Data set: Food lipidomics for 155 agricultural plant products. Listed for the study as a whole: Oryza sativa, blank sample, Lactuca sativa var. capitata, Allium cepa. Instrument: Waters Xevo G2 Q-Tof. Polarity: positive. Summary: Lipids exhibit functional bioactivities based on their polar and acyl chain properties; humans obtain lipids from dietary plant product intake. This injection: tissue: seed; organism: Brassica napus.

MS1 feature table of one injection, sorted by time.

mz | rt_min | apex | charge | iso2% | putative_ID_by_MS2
1015.3259 | 11.11 | 6.9e4 | - | - |
1016.3654 | 11.11 | 5.0e4 | - | - |
1015.8246 | 11.11 | 3.9e4 | - | - |
1017.4017 | 11.11 | 3.1e4 | - | - |
1016.1002 | 11.11 | 3.0e4 | - | - |
1016.8429 | 11.11 | 1.5e4 | - | - |
1016.6420 | 11.11 | 1.2e4 | - | - |
1017.6635 | 11.11 | 1.1e4 | - | - |
962.9046 | 11.11 | 8.8e3 | 1 | 24 |
1103.8087 | 11.11 | 4.9e3 | - | - |
1016.7170 | 11.11 | 2.9e3 | - | - |
1015.2862 | 11.14 | 2.2e4 | - | - |
1015.5805 | 11.14 | 5.5e3 | - | - |
1014.5718 | 11.14 | 3.9e3 | - | - |
1145.0335 | 11.14 | 3.7e3 | 1 | 33 |
1014.3945 | 11.14 | 2.7e3 | - | - |
659.5917 | 11.14 | 2.4e3 | - | - |
997.9182 | 11.14 | 2.1e3 | 1 | - |
1016.1879 | 11.17 | 4.6e3 | - | - |
1040.9521 | 11.27 | 4.9e5 | 1 | 30 | C67H122O6 [M+NH4]+
1081.9789 | 11.27 | 1.4e4 | 1 | 32 | C69H129N2O6+
1045.9121 | 11.30 | 4.4e3 | 1 | 28 |
1045.9477 | 11.30 | 2.3e3 | - | - |
1054.9704 | 11.30 | 2.1e3 | - | - |
1028.9516 | 11.41 | 2.5e4 | 1 | 30 | C66H126NO6+
1002.9353 | 11.41 | 9.4e3 | 1 | 28 |
1066.9663 | 11.44 | 9.5e3 | 1 | 39 |
1061.8793 | 11.48 | 2.1e3 | 1 | 20 |
392.2854 | 11.50 | 2.0e3 | - | - |
1054.9681 | 11.51 | 3.6e3 | - | - |
1031.9578 | 11.65 | 2.4e3 | - | - |
1047.9254 | 11.68 | 8.4e3 | 1 | 25 |
1056.9821 | 11.68 | 3.1e3 | - | - |
1160.0473 | 11.68 | 2.1e3 | - | - |
1042.9683 | 11.70 | 4.5e5 | 1 | 30 | C67H128NO6+
1083.9925 | 11.70 | 1.3e4 | 1 | - | C69H131N2O6+
1063.8933 | 11.70 | 2.5e3 | - | - |
1043.7758 | 11.70 | 2.5e3 | - | - |
1016.9531 | 11.73 | 2.4e5 | 1 | 30 |
1057.9804 | 11.73 | 1.0e4 | 1 | 24 |
990.9387 | 11.73 | 8.8e3 | 1 | 24 |
1087.0008 | 11.73 | 2.3e3 | 1 | 18 |
1058.9794 | 11.79 | 5.7e3 | 1 | - |
1021.9074 | 11.81 | 4.8e3 | 1 | - |
251.1848 | 11.85 | 2.4e3 | - | - |
1068.9859 | 11.86 | 1.3e4 | 1 | 33 | C69H130NO6+
190.9583 | 11.92 | 2.1e3 | - | - |
1064.9028 | 11.94 | 2.0e3 | - | - |
1085.9912 | 11.95 | 2.3e3 | - | - |
392.2868 | 12.07 | 2.7e3 | 1 | - |
1032.9766 | 12.07 | 3.3e3 | - | - |
427.3761 | 12.08 | 2.1e3 | - | - |
1030.9703 | 12.09 | 1.0e4 | 1 | - |
420.3175 | 12.12 | 2.3e3 | - | - |
1068.9850 | 12.14 | 5.4e3 | - | - |
251.1860 | 12.14 | 2.2e3 | - | - |
419.3141 | 12.14 | 6.7e3 | - | - |
1069.9876 | 12.15 | 3.9e3 | - | - |
149.9316 | 12.16 | 2.4e3 | - | - |
121.1230 | 12.20 | 2.9e3 | - | - |
188.9581 | 12.22 | 2.0e3 | - | - |
399.3451 | 12.24 | 2.1e3 | - | - |
391.2829 | 12.24 | 9.9e3 | - | - |
1056.9914 | 12.26 | 2.8e3 | - | - |
1112.0272 | 12.31 | 2.4e3 | 1 | 29 |
1071.0004 | 12.34 | 2.4e4 | 1 | 32 | C69H128O6 [M+NH4]+
1075.9645 | 12.34 | 2.0e3 | 1 | 29 |
1086.0183 | 12.43 | 3.6e3 | - | - |
1018.9664 | 12.45 | 3.0e3 | 1 | 29 |
1044.9832 | 12.47 | 7.1e4 | 1 | 31 | C67H130NO6+
1086.0086 | 12.48 | 6.3e3 | 1 | 29 |
1049.9375 | 12.49 | 3.8e3 | 1 | 36 |
392.2872 | 12.56 | 2.4e3 | - | - |
170.1292 | 12.69 | 4.0e3 | - | - |
149.9313 | 12.69 | 2.6e3 | - | - |
121.1237 | 12.74 | 2.1e3 | 1 | - |
251.1825 | 12.87 | 2.3e3 | - | - |
188.9581 | 13.00 | 2.1e3 | - | - |
105.9543 | 13.20 | 3.6e3 | - | - |
103.9563 | 13.23 | 7.4e3 | 1 | - |
144.9829 | 13.26 | 5.1e4 | 1 | 47 |
147.9332 | 13.69 | 2.2e3 | - | - |
171.1494 | 13.98 | 2.1e3 | - | - |
